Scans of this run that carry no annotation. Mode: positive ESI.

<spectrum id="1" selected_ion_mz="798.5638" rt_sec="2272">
<mzs>184.0249 558.5420 615.6973 618.6392 639.6966 657.6661 658.6080 737.7310 738.6286 739.6238 740.4075 755.5959 762.7247 779.6018 780.6855 781.5798</mzs>
<intensities>100 3 6 3 2 18 11 3 17 45 3 4 3 3 90 2</intensities>
</spectrum>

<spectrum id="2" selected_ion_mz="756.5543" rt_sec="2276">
<mzs>183.9878 496.4124 573.6833 615.6077 697.5732 698.5848 738.5959</mzs>
<intensities>100 2 2 30 23 3 13</intensities>
</spectrum>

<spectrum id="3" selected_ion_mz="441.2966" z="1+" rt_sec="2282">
<mzs>128.9364 184.1606 269.2492 273.3372 283.0962 287.2406 315.2394 348.9467 369.3075 381.4198 383.2990 389.3179 409.6678 411.0419 418.9450 419.8626 423.3867 424.3778</mzs>
<intensities>13 13 37 21 29 16 62 17 24 58 14 39 17 18 20 15 100 22</intensities>
</spectrum>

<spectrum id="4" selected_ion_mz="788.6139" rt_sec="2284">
<mzs>183.9819 184.9790 339.3810 365.2763 404.3948 603.6923 647.5487 648.6525 664.6302 688.7597 690.5959 728.8987 729.5636 730.6710 745.6931 770.6421 771.5791</mzs>
<intensities>78 4 5 5 5 59 100 2 4 3 2 3 21 2 4 46 3</intensities>
</spectrum>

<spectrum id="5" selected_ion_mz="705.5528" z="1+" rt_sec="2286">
<mzs>184.0174 184.8735 437.4741 447.4239 449.4869 451.3885 463.2891 465.4870 516.3367 543.4182 581.6183 613.4230 645.6176 649.7307 687.6584 688.7090 691.0531 696.5783</mzs>
<intensities>100 4 10 4 5 97 5 54 6 4 8 5 6 4 100 5 7 12</intensities>
</spectrum>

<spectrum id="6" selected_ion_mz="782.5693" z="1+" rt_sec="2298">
<mzs>184.0240 597.6481 599.6060 641.6674 722.7037 723.6380 764.6370</mzs>
<intensities>100 3 7 24 5 31 18</intensities>
</spectrum>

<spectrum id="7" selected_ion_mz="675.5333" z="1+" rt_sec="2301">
<mzs>124.9998 184.0730 185.0766 186.0774</mzs>
<intensities>2 100 29 12</intensities>
</spectrum>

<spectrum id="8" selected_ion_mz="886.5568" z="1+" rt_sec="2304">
<mzs>584.4014 602.4060 605.4066 606.4149 626.6501 698.6667 793.4985 801.6263 806.5269 823.6693 826.6766 827.8230 828.7202 842.6591 844.1100 850.7709 866.6218 868.7153</mzs>
<intensities>26 31 23 22 33 29 20 30 27 30 72 36 27 24 25 26 23 100</intensities>
</spectrum>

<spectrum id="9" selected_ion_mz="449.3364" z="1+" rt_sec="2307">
<mzs>141.1367 279.7404 307.3298 311.3853 355.3878 361.3986 389.4000 390.2804 391.3061 393.4006 408.0099 413.5088 417.4192 431.4757 432.4159 433.4414 438.2759 440.5117</mzs>
<intensities>6 6 6 8 8 7 31 7 27 6 6 10 12 100 9 11 9 8</intensities>
</spectrum>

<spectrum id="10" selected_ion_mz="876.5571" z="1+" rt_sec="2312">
<mzs>287.0462 493.2471 577.6440 592.1885 603.6995 691.6653 735.3625 749.0021 789.6248 794.7239 815.7617 816.6393 817.5989 826.9378 833.6918 840.5925 858.6812 859.5515</mzs>
<intensities>20 21 48 20 36 72 27 21 46 21 39 71 28 25 35 26 100 38</intensities>
</spectrum>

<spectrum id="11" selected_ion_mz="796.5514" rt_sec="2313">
<mzs>184.0005 313.3902 611.7307 613.5157 655.5736 656.8555 698.8356 735.5657 736.8146 737.5821 738.6342 753.6947 764.7553 778.7063 779.5513</mzs>
<intensities>34 3 3 10 14 3 3 2 11 100 10 4 3 31 4</intensities>
</spectrum>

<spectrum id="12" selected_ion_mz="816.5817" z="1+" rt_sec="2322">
<mzs>184.0145 341.3895 519.6024 602.6027 631.7907 639.7143 657.7119 675.6228 696.7426 739.8284 756.8812 757.7023 758.7702 780.6112 782.7919 784.7070 798.7435 799.7179</mzs>
<intensities>51 4 4 3 12 5 4 18 5 7 5 16 4 6 7 4 100 5</intensities>
</spectrum>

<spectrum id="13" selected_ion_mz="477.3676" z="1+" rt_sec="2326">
<mzs>253.0531 285.2433 321.3426 335.3500 361.3532 373.4136 396.8860 417.4221 419.3588 420.4462 435.4356 436.7385 441.5206 445.4418 447.4831 459.4055 460.3681 469.1667</mzs>
<intensities>6 6 5 8 16 6 11 24 16 5 7 6 5 28 7 100 36 14</intensities>
</spectrum>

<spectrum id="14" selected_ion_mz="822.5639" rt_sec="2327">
<mzs>184.0639 639.6813 681.6497 763.5947 779.7465 804.7627</mzs>
<intensities>11 12 5 100 3 20</intensities>
</spectrum>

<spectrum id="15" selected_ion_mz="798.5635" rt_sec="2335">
<mzs>183.9955 615.5826 657.6358 738.6726 739.5983 780.6609</mzs>
<intensities>67 7 7 6 55 100</intensities>
</spectrum>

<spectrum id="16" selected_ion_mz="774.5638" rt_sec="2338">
<mzs>183.9468 184.9811 310.3781 339.4167 591.5840 633.5942 713.6437 731.7407 742.6348 756.6732</mzs>
<intensities>40 5 3 4 3 66 3 2 2 100</intensities>
</spectrum>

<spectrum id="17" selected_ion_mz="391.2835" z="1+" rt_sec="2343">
<mzs>71.0543 113.0312 148.9557 166.9721 261.0982 279.1165 373.4177</mzs>
<intensities>11 22 100 21 12 89 5</intensities>
</spectrum>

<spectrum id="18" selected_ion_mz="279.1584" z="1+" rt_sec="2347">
<mzs>149.0479 151.0764 165.1276 167.0620 171.1844 205.0575 215.1870 221.1774 233.2075 243.2107 261.2341 262.0872</mzs>
<intensities>33 2 2 41 5 100 4 7 8 7 23 2</intensities>
</spectrum>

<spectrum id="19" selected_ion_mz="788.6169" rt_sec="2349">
<mzs>184.0026 185.1309 309.1933 365.3286 603.6247 605.6949 647.5844 648.5786 664.7117 729.5333 730.6074 770.5806 771.6815</mzs>
<intensities>100 5 3 3 64 2 58 2 3 20 4 39 3</intensities>
</spectrum>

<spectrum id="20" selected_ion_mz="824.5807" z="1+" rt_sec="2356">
<mzs>183.9773 641.6083 665.7959 682.5438 683.6701 684.5782 765.5720 781.6661 788.6626 806.7154</mzs>
<intensities>10 17 2 2 8 3 100 3 2 46</intensities>
</spectrum>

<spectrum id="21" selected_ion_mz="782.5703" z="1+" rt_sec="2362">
<mzs>183.9741 542.3978 597.6854 599.6000 641.5935 722.6647 723.5920 764.6329</mzs>
<intensities>100 29 3 10 32 5 49 61</intensities>
</spectrum>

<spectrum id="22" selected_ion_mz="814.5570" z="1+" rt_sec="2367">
<mzs>184.0075 185.1182 558.5599 629.7330 631.6835 655.8738 673.7241 674.6790 717.2633 755.0059 755.7111 756.7858 770.7432 771.8051 780.5702 782.8001 796.7369 797.7538</mzs>
<intensities>60 5 5 100 5 4 18 10 6 8 35 15 5 10 5 7 78 8</intensities>
</spectrum>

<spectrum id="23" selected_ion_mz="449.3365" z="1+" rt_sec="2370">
<mzs>111.1122 207.2298 218.9106 225.1946 261.2333 264.1137 291.1731 313.3319 315.8615 339.3935 389.4201 393.4353 404.3779 419.5131 431.4673 432.3768 433.2661 441.2412</mzs>
<intensities>9 7 8 9 6 7 11 12 14 15 89 10 13 22 100 21 14 10</intensities>
</spectrum>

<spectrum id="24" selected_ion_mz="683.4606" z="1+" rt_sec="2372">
<mzs>264.2862 320.1746 341.0166 343.1475 364.4253 365.3997 429.1558 520.9037 521.8767 545.3256 580.5647 585.5347 624.5771 625.5048 649.7383 665.5171 666.5746 675.8842</mzs>
<intensities>74 28 31 26 48 28 100 23 48 29 21 30 39 29 43 90 34 31</intensities>
</spectrum>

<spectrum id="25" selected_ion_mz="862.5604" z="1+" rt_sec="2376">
<mzs>438.3528 558.4619 584.5674 677.6339 703.6534 756.4263 775.6645 788.5694 802.8376 803.6180 804.7050 807.8834 819.9345 826.8186 831.2005 832.7307 841.2565 844.5975</mzs>
<intensities>20 18 20 51 24 51 25 22 78 100 24 20 31 21 37 45 18 80</intensities>
</spectrum>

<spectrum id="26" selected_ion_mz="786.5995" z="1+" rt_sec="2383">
<mzs>184.0070 185.0773 520.4588 601.6690 645.5792 646.6771 663.6429 727.7648 743.6561 750.7261 768.6603 769.5713</mzs>
<intensities>100 4 2 7 16 3 4 3 6 3 42 2</intensities>
</spectrum>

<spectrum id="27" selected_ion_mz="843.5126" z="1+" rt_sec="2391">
<mzs>120.9659 184.0729 195.0021 337.2732 339.2891 353.2322 359.2557 385.2733 387.2889 407.2549 409.2711 439.2094 457.2313 459.2457 487.2082 489.2245 505.2312 507.2477</mzs>
<intensities>73 64 18 100 56 8 17 36 78 44 75 12 48 24 19 36 36 81</intensities>
</spectrum>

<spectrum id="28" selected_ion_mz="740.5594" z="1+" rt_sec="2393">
<mzs>184.0311 380.4135 404.3853 500.4453 598.9479 599.6669 616.7504 681.7976 722.6588 723.7143</mzs>
<intensities>100 3 2 10 4 81 3 10 8 4</intensities>
</spectrum>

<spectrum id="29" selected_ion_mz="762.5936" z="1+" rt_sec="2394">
<mzs>183.9941 185.0524 186.0529 364.3774 399.3521 497.3727 577.6553 621.6909 638.6351 639.6534 662.6654 664.8293 701.4019 703.6730 716.6743 719.7796 744.6561 745.6039</mzs>
<intensities>100 21 9 10 30 4 28 77 24 13 4 5 5 7 4 6 52 5</intensities>
</spectrum>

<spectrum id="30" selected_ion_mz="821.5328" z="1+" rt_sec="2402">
<mzs>117.8682 146.9815 184.0730 185.0769 192.9081 306.3118 337.2737 339.2915 378.2786 517.8991 521.3588 591.5486 637.4795 638.4830 649.5293 676.1047 680.4952 762.4781</mzs>
<intensities>4 4 98 13 4 5 7 7 4 4 4 4 9 100 7 5 8 24</intensities>
</spectrum>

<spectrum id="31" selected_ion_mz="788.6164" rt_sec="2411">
<mzs>184.0215 184.9766 404.3964 485.2626 548.6320 603.6755 604.3722 647.6276 648.7594 664.7773 665.6532 729.5957 730.6649 745.6318 756.6016 770.7408 771.8192</mzs>
<intensities>100 5 4 2 3 44 2 41 4 2 3 22 3 4 3 50 8</intensities>
</spectrum>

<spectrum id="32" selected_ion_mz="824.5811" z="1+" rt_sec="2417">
<mzs>183.9871 542.4503 641.6506 683.6578 684.5961 765.5253 781.5739 788.7226 806.6626</mzs>
<intensities>19 2 12 5 2 93 5 5 100</intensities>
</spectrum>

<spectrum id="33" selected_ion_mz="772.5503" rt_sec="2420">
<mzs>183.9947 184.8597 383.3643 388.3426 390.3588 496.3752 504.4599 589.6426 599.8161 600.6077 613.6583 631.5498 713.6004 714.4589 721.6717 729.6489 754.6177 755.8257</mzs>
<intensities>100 4 2 2 12 4 2 4 3 17 2 11 20 2 2 4 21 5</intensities>
</spectrum>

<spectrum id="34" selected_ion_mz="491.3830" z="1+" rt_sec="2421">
<mzs>270.2864 337.2985 338.3589 341.3904 342.3128 374.6991 405.4812 425.3568 431.2569 446.1613 455.5250 460.8742 469.5275 472.6691 473.5262 474.4484 475.3016 482.9310</mzs>
<intensities>5 9 6 44 11 5 17 6 12 5 7 9 9 6 100 13 10 12</intensities>
</spectrum>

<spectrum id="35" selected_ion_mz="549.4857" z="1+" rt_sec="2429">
<mzs>121.0564 123.1628 135.1303 137.0404 159.1103 211.1842 227.1909 237.1646 265.2592 377.3065 475.4957 489.5888 491.4496 497.4385 531.5175 532.4366 540.2812 541.0461</mzs>
<intensities>10 11 15 10 9 19 11 100 17 10 16 24 10 9 50 40 11 13</intensities>
</spectrum>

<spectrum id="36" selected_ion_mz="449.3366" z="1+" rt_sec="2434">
<mzs>139.0815 151.1194 205.1938 249.1206 307.2193 309.1126 313.3859 376.3679 378.1536 389.3160 390.1147 391.4419 393.2207 407.4221 420.3287 431.4658 432.4602 433.1394</mzs>
<intensities>6 6 5 6 7 14 8 5 7 28 5 5 10 10 11 100 9 6</intensities>
</spectrum>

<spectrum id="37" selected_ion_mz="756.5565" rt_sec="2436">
<mzs>184.0164 364.4041 438.5054 480.5375 516.4016 551.6966 573.7815 615.6604 696.5217 697.6725 698.6365 713.6477 738.7211 739.7811</mzs>
<intensities>100 5 2 3 16 2 8 66 3 38 5 3 14 3</intensities>
</spectrum>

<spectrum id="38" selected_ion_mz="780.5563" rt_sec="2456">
<mzs>184.0171 540.4067 597.6405 639.6212 720.6249 721.6477 722.7291 762.7902</mzs>
<intensities>43 3 12 29 3 100 3 14</intensities>
</spectrum>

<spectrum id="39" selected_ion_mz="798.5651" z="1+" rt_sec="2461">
<mzs>184.0058 558.4906 578.5222 615.6014 618.4694 639.6713 657.7026 738.7748 739.6207 740.6860 762.6919 780.6535 781.5367</mzs>
<intensities>37 3 4 12 4 2 7 3 100 6 4 93 4</intensities>
</spectrum>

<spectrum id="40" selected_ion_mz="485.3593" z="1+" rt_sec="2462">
<mzs>172.1239 208.9933 235.2482 255.2941 322.6941 339.1714 407.2860 411.1680 425.4315 426.4914 427.4268 429.4471 442.5158 443.4563 462.9186 466.7224 467.4742 468.5006</mzs>
<intensities>10 12 11 16 11 15 10 16 76 20 17 16 14 10 10 30 100 19</intensities>
</spectrum>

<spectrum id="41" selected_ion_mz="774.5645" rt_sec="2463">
<mzs>183.9859 337.3735 339.4036 340.3901 518.4538 534.4384 536.4929 591.5702 633.6017 650.8832 715.6248 731.6814 740.6730 756.6866 757.7397</mzs>
<intensities>100 2 6 3 3 3 2 2 15 2 3 3 4 49 2</intensities>
</spectrum>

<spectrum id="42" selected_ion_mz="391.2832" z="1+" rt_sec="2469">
<mzs>71.0545 113.1028 148.9908 166.9997 261.0486 279.1740 373.4142</mzs>
<intensities>13 26 100 24 13 80 2</intensities>
</spectrum>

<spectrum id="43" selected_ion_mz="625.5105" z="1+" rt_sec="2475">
<mzs>145.0700 161.0804 181.0795 211.2463 224.2193 271.2590 289.3501 314.3758 315.3470 358.9800 368.4548 501.5222 527.6027 589.4739 596.1302 607.6342 614.9957 616.7946</mzs>
<intensities>15 17 20 16 21 19 20 57 46 19 28 45 100 17 16 32 20 26</intensities>
</spectrum>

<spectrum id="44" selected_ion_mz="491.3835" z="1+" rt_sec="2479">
<mzs>119.0851 189.1997 203.2411 270.1816 295.7436 311.2626 385.4178 403.1841 420.4795 427.8499 431.3685 433.3649 449.2264 463.5633 470.5567 473.4512 474.4940 482.9886</mzs>
<intensities>8 14 5 7 5 11 7 7 8 8 11 8 7 5 7 100 16 17</intensities>
</spectrum>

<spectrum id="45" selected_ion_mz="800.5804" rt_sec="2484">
<mzs>183.9811 184.9683 392.4022 409.4257 617.6178 641.7227 659.6384 682.6297 740.6568 741.6335 742.6580 764.7465 782.6993 783.6176</mzs>
<intensities>57 3 2 2 3 3 9 3 6 20 4 3 100 3</intensities>
</spectrum>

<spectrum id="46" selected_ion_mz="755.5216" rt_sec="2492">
<mzs>140.0734 155.0103 184.0731 185.0777 195.0026 219.1889 248.0193 281.8238 282.9818 287.0504 333.8126 337.2730 395.3139 480.7450 527.4830 681.4893</mzs>
<intensities>3 12 100 11 13 3 4 3 3 3 3 10 3 3 6 5</intensities>
</spectrum>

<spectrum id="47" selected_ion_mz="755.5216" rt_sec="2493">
<mzs>184.0386 337.3558 339.3341 577.9217 578.5339 583.6351 601.6487 614.6392 631.7162 663.6102 681.5938 682.2586 695.7753 696.7293 697.7183 725.5895 737.6266 746.7066</mzs>
<intensities>40 51 36 8 9 15 17 27 9 31 32 10 6 25 21 11 100 13</intensities>
</spectrum>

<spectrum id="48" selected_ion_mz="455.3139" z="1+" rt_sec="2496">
<mzs>141.1095 188.9994 199.2078 315.2196 316.2698 329.2653 343.2751 361.3619 395.3427 397.2151 417.2635 420.8727 426.4804 427.4062 436.5080 437.3915 438.4698 447.2853</mzs>
<intensities>8 12 15 100 16 78 11 9 37 18 17 6 10 14 27 83 65 26</intensities>
</spectrum>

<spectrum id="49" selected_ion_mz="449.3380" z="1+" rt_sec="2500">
<mzs>97.0974 193.1758 219.0629 280.0766 291.3310 309.2892 336.0916 375.2028 389.3515 391.3891 393.3605 395.3663 411.0890 427.1119 430.5098 431.5063 440.1015 441.3883</mzs>
<intensities>9 10 11 9 7 22 9 8 27 12 12 10 16 10 8 100 8 13</intensities>
</spectrum>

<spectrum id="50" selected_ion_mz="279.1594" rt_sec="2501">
<mzs>95.0487 109.1351 121.0893 148.9719 151.1772 161.1860 163.1870 167.0419 205.1399 209.1822 210.1618 221.2357 223.2617 237.1718 243.2623 261.3034 262.1538</mzs>
<intensities>6 2 2 41 2 2 2 43 100 4 2 10 5 4 14 25 10</intensities>
</spectrum>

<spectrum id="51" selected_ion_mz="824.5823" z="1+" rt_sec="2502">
<mzs>184.0247 639.8059 641.7171 683.7425 764.4539 765.6244 766.7450 788.6945 806.7827 807.8651</mzs>
<intensities>17 2 17 3 3 100 3 2 27 2</intensities>
</spectrum>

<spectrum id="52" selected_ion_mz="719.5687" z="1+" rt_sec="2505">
<mzs>184.0487 463.5358 465.4578 621.6675 701.7084</mzs>
<intensities>55 3 100 2 52</intensities>
</spectrum>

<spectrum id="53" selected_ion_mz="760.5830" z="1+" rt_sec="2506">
<mzs>183.9823 185.0827 520.4110 522.3942 619.6641 717.6081 742.6465</mzs>
<intensities>100 3 15 2 9 4 50</intensities>
</spectrum>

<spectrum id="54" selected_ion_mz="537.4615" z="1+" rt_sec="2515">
<mzs>239.2009 240.1140 282.1989 299.0640 337.3632 379.2886 380.4525 455.3564 473.3078 477.2239 479.3760 494.7407 501.5826 504.1755 505.3595 519.7109 520.3562 521.2623</mzs>
<intensities>17 10 9 7 10 29 29 14 6 9 30 7 11 38 17 67 100 18</intensities>
</spectrum>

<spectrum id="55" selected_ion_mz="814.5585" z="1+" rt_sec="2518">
<mzs>184.0207 185.0757 341.3641 531.3734 545.5477 629.7531 655.6816 673.6301 716.6351 754.2691 755.6912 756.5400 771.7304 778.7529 782.7233 795.9496 796.7170 797.8043</mzs>
<intensities>59 9 15 6 10 100 8 33 6 9 52 8 7 4 11 8 46 9</intensities>
</spectrum>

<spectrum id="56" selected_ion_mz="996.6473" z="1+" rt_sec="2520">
<mzs>382.0419 492.8416 510.5740 522.5293 660.4167 663.6298 740.0847 741.4132 816.7407 881.9731 913.7043 916.2130 923.4622 952.8043 959.9689 960.8654 978.4666 979.1478</mzs>
<intensities>24 28 26 32 30 34 43 34 100 23 25 39 28 32 33 55 75 58</intensities>
</spectrum>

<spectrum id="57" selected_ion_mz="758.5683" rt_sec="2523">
<mzs>183.9990 184.8286 367.3420 518.3253 573.5748 617.6059 699.6575 740.6442</mzs>
<intensities>100 2 2 2 10 11 4 19</intensities>
</spectrum>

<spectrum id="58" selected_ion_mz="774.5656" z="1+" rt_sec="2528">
<mzs>184.0003 184.9672 339.3226 340.4167 459.4763 496.3913 497.3997 519.5059 521.4260 592.6953 634.6694 714.4724 716.6943 732.5306 739.7068 757.6337 758.5988</mzs>
<intensities>100 15 4 8 2 3 3 2 3 3 3 2 4 2 2 41 2</intensities>
</spectrum>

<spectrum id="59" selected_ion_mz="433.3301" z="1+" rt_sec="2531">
<mzs>83.0624 85.0325 99.0450 126.9977 141.0099 148.9678 167.0186 275.0597 289.1454 293.0893 307.1612 415.4821</mzs>
<intensities>2 48 23 75 81 16 3 100 99 31 27 4</intensities>
</spectrum>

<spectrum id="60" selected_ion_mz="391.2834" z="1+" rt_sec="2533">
<mzs>71.0341 113.0800 148.9767 166.9850 261.1483 279.1943 373.4338</mzs>
<intensities>13 28 100 26 13 87 4</intensities>
</spectrum>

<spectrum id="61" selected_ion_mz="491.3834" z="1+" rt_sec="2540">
<mzs>169.0210 270.2996 285.2819 345.6752 346.6762 348.4241 359.3516 429.4972 431.3212 432.7353 433.4370 434.3305 446.4552 447.9457 454.4838 473.5430 474.3683 483.8276</mzs>
<intensities>6 8 8 7 7 7 7 9 13 9 8 7 10 9 6 100 9 10</intensities>
</spectrum>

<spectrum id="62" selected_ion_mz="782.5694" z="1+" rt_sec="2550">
<mzs>183.9738 542.4915 599.6802 641.5958 722.6387 723.6202 764.6523</mzs>
<intensities>59 9 6 32 4 30 100</intensities>
</spectrum>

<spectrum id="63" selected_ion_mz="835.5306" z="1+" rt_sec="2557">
<mzs>184.0467 279.2157 479.3781 568.7067 575.5820 579.5427 650.6421 678.5209 693.4304 694.6671 748.8136 763.6970 775.8159 776.8032 777.7020 817.8101 818.9158 826.7455</mzs>
<intensities>12 4 7 4 28 13 100 3 4 4 4 3 4 41 6 34 5 4</intensities>
</spectrum>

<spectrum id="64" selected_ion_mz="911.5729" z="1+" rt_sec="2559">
<mzs>339.3866 520.4669 615.7747 639.7433 649.6624 650.7257 651.8201 748.3602 771.2111 812.6007 825.8327 826.7347 852.1635 853.9028 863.3439 880.6004 893.8450 894.7371</mzs>
<intensities>6 6 5 13 8 6 100 5 6 5 9 23 8 5 5 15 15 24</intensities>
</spectrum>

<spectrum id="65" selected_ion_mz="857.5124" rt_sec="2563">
<mzs>264.9785 282.9697 521.4099 527.3254 575.5951 577.3969 595.4330 597.5872 601.4156 615.6176 619.3904 695.5280 713.6392 839.5433</mzs>
<intensities>3 100 2 3 36 4 3 77 4 6 5 4 2 12</intensities>
</spectrum>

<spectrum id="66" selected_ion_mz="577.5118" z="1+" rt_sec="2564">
<mzs>135.0997 149.1068 164.1029 175.1348 239.2213 240.2856 263.3273 264.2730 265.3340 266.3149 319.3104 320.3315 321.3004 502.6879 503.5386 520.6604 559.6245 560.5891</mzs>
<intensities>28 26 20 26 74 49 63 81 77 19 53 100 31 24 22 26 19 16</intensities>
</spectrum>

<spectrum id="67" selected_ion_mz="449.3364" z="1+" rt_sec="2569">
<mzs>212.2112 290.2139 291.1206 306.2406 308.2584 309.3112 340.6703 347.0124 359.4208 371.7008 387.4744 389.3932 391.3862 403.1928 413.4696 431.5085 433.2589 441.0747</mzs>
<intensities>28 13 11 16 23 23 19 14 12 13 13 11 15 17 13 100 18 16</intensities>
</spectrum>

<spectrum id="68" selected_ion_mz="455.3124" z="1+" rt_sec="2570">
<mzs>175.0060 211.1148 239.2876 253.2466 281.2159 283.1737 299.1814 315.2256 329.3358 339.1969 348.3555 350.2571 368.7894 381.2104 413.3047 436.2899 437.3978 438.4494</mzs>
<intensities>19 19 26 20 20 32 19 90 79 18 22 19 22 49 47 19 100 58</intensities>
</spectrum>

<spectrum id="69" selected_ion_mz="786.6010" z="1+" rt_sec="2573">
<mzs>184.0084 185.0823 502.4138 520.4289 522.4888 601.5728 645.6765 663.8075 688.6750 743.6473 768.7082 769.7003</mzs>
<intensities>100 2 2 9 9 10 12 2 2 3 78 2</intensities>
</spectrum>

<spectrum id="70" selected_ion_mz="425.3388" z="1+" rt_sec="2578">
<mzs>131.1591 179.1018 245.2399 280.2297 313.3358 320.2980 322.4001 337.9273 360.6663 365.3593 366.2704 367.3683 369.2222 379.3098 381.2935 389.4751 407.3945 408.4528</mzs>
<intensities>8 8 9 6 11 6 32 7 6 15 7 31 9 10 11 8 100 79</intensities>
</spectrum>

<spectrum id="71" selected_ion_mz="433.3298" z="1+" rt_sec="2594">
<mzs>85.0579 99.1143 127.0261 141.0464 148.9600 167.0552 275.0690 289.0786 293.2069 307.2480 321.0235 415.4744 416.4010</mzs>
<intensities>34 14 56 69 21 3 100 88 15 19 3 5 3</intensities>
</spectrum>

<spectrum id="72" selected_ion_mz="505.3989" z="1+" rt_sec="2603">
<mzs>177.1706 194.2031 277.2865 290.2328 305.3491 332.3745 411.3617 439.5352 445.3269 447.3340 459.3482 463.7507 469.3176 487.4422 488.3375 489.0977 496.6654 497.4500</mzs>
<intensities>8 8 10 8 9 8 12 8 23 11 24 7 36 100 56 46 18 20</intensities>
</spectrum>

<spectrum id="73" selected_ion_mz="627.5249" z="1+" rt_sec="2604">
<mzs>159.1010 203.1505 204.1938 214.1657 265.2255 269.2873 270.2888 271.2029 321.3438 339.4065 340.2996 341.3214 342.1560 394.4327 568.4755 609.5147 610.4864</mzs>
<intensities>2 3 3 3 3 7 6 3 3 40 97 100 3 4 3 4 2</intensities>
</spectrum>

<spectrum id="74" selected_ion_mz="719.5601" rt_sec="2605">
<mzs>184.0214 184.9967 186.0584 465.4629 578.6782 701.6722</mzs>
<intensities>100 20 9 12 2 29</intensities>
</spectrum>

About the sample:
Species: Papio anubis
Mass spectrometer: LTQ Orbitrap Velos (Thermo Scientific)
Material: fetal cardiac tissue
Project: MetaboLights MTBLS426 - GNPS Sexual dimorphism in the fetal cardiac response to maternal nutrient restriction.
